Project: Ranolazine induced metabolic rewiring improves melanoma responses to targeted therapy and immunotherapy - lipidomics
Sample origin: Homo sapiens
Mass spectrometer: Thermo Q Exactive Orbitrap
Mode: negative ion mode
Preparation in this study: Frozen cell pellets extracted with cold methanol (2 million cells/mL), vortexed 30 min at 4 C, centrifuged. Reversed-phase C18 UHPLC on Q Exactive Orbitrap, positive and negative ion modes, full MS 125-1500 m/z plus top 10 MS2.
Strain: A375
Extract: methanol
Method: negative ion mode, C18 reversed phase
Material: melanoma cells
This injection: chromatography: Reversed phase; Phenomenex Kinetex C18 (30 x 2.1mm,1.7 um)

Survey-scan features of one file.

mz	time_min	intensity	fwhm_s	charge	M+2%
170.1178	0.78	2.1e4	45	-	-
133.0395	0.78	2.0e4	14	-	-
208.1086	0.78	1.8e4	15	-	-
168.1021	0.78	1.8e4	41	-	-
283.1664	0.78	1.8e4	18	-	-
192.0772	0.78	1.6e4	21	-	-
189.0773	0.78	1.6e4	11	-	-
475.0714	0.78	1.5e4	13	-	-
174.0664	0.78	1.4e4	21	-	-
166.0612	0.78	1.4e4	13	-	-
205.0976	0.78	1.2e4	17	-	-
139.0390	0.78	9.8e3	18	-	-
314.9051	0.78	9.5e3	5	-	-
159.9746	0.78	4.6e4	19	-	-
421.1345	0.78	3.7e4	14	-	-
439.1361	0.78	2.6e4	13	1	-
156.9800	0.78	2.0e4	14	-	-
459.0627	0.78	1.9e4	9	-	-
174.9332	0.78	1.8e4	27	-	-
367.9355	0.78	1.6e4	11	-	-
347.0403	0.78	1.4e4	25	-	-
287.9942	0.78	1.4e4	10	-	-
199.1083	0.78	1.1e4	11	-	-
456.8470	0.78	1.1e4	12	-	-
246.1248	0.78	9.9e3	6	-	-
483.0567	0.79	1.0e5	8	-	-
202.0256	0.79	4.4e4	95	-	-
130.0399	0.79	3.2e4	37	-	-
236.1403	0.79	2.5e4	26	-	-
182.0815	0.79	1.8e4	41	-	-
146.0713	0.79	1.6e4	28	-	-
211.1447	0.79	1.4e4	33	-	-
169.0609	0.79	1.4e4	23	-	-
202.9027	0.79	1.3e4	20	-	-
186.1129	0.79	1.3e4	37	-	-
723.2622	0.79	1.3e4	6	-	-
209.0928	0.79	1.2e4	13	-	-
389.1826	0.79	1.1e4	10	-	-
194.0816	0.79	9.5e3	8	-	-
283.1189	0.79	9.5e3	3	-	-
